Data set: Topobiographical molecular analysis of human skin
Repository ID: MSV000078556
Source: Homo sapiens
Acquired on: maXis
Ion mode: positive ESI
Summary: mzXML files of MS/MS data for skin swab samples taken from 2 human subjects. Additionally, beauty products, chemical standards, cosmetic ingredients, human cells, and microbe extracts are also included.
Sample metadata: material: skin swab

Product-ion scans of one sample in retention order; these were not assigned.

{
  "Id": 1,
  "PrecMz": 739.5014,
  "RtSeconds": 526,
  "mass": [131.072,133.086,183.173,217.106,227.201,228.201,255.231,256.234,283.260,437.233,487.319,586.372,609.311,728.008,728.999,730.964,731.478,736.514,737.014,737.424,737.514,739.492],
  "height": [4,14,5,5,100,8,67,20,15,6,4,6,4,16,14,6,8,64,72,4,56,62]
}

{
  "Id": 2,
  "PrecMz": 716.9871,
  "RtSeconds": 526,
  "mass": [95.082,133.085,199.100,211.204,227.200,228.206,255.231,256.237,283.265,333.270,381.218,437.268,482.319,517.819,705.984,706.489,706.981,708.958,713.992,714.504,715.000,716.980],
  "height": [5,15,5,9,64,14,100,8,11,5,5,6,5,5,12,12,7,8,6,76,74,77]
}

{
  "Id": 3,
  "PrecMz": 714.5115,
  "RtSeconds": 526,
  "mass": [109.100,131.066,133.088,175.954,177.093,183.175,199.167,221.139,227.201,228.202,255.231,256.232,283.258,489.269,675.420,705.988,706.493,707.000,708.972,711.139,711.834,714.502],
  "height": [10,6,9,5,7,8,8,8,69,7,72,25,8,5,5,26,12,7,8,5,6,100]
}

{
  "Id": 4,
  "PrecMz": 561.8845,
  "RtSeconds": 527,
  "mass": [95.084,111.044,133.086,134.097,183.171,184.184,226.949,227.201,228.099,228.205,229.165,243.119,255.234,340.730,436.785,485.309,530.335,550.881,553.365,559.400,559.903,561.877],
  "height": [2,2,3,2,3,2,2,85,2,15,2,2,3,4,2,3,2,2,3,40,30,100]
}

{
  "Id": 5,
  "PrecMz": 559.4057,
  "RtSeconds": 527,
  "mass": [76.962,99.043,109.098,113.060,125.100,173.081,183.173,227.200,228.203,229.206,341.229,377.945,384.759,387.235,462.281,487.320,550.894,551.377,553.671,553.862,557.357,559.402],
  "height": [3,4,3,3,3,3,4,100,28,7,3,3,3,3,3,3,5,3,3,3,4,52]
}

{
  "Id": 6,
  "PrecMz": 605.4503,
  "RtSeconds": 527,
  "mass": [133.085,134.088,155.073,171.138,199.167,200.174,225.183,227.200,228.203,255.233,256.234,283.262,284.266,289.141,564.851,571.348,595.929,599.418,600.407,603.426,603.923,605.442],
  "height": [5,4,6,9,12,4,7,100,19,10,4,10,9,5,7,5,4,5,4,35,18,58]
}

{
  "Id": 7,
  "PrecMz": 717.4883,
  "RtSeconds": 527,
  "mass": [109.098,199.168,211.208,227.199,228.203,255.233,256.233,283.262,376.864,420.466,564.346,705.999,706.492,706.996,707.501,708.954,709.460,713.996,714.501,715.002,715.503,717.480],
  "height": [9,13,9,90,21,58,17,8,6,6,9,12,14,8,6,6,9,6,49,55,35,100]
}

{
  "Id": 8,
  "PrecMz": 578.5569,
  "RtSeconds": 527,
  "mass": [109.100,177.119,199.168,200.864,203.099,205.067,227.202,229.206,253.224,255.231,256.235,284.270,293.199,301.191,306.170,310.821,355.845,515.717,569.847,572.912,575.337,576.945],
  "height": [16,18,39,20,16,17,100,18,16,89,45,18,19,19,16,17,20,17,16,20,19,26]
}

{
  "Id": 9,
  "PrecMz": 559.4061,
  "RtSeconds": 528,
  "mass": [95.089,107.965,109.105,111.044,129.060,155.069,199.168,227.200,228.203,255.231,257.244,261.145,284.814,340.730,362.738,363.264,365.739,551.392,553.375,553.867,556.556,559.400],
  "height": [5,3,3,3,3,4,12,100,13,11,2,2,3,3,2,2,3,6,4,5,3,78]
}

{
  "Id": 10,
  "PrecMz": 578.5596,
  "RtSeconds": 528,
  "mass": [111.080,171.131,227.200,228.199,239.237,253.242,254.991,255.232,256.232,257.243,273.188,283.266,327.197,336.257,367.292,378.742,455.060,576.392],
  "height": [11,19,72,11,13,10,11,100,60,11,11,23,10,12,13,12,13,10]
}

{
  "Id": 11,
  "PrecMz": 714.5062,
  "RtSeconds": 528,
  "mass": [133.087,158.090,171.139,199.169,227.200,228.204,255.231,256.238,283.263,332.168,354.852,542.333,684.419,705.985,706.511,706.991,708.456,708.961,711.491,711.818,712.488,714.498],
  "height": [19,7,11,13,70,11,100,25,10,7,7,7,8,8,16,16,7,16,8,7,9,76]
}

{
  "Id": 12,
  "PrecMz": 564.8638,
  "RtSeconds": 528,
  "mass": [183.174,199.177,200.174,201.188,227.200,230.002,255.230,284.814,343.717,356.243,396.235,409.253,553.371,561.190,561.377,561.879,562.246,562.380,562.879,562.939,563.052,564.859],
  "height": [7,10,14,7,82,10,8,8,9,8,8,8,10,8,7,100,7,93,56,8,8,30]
}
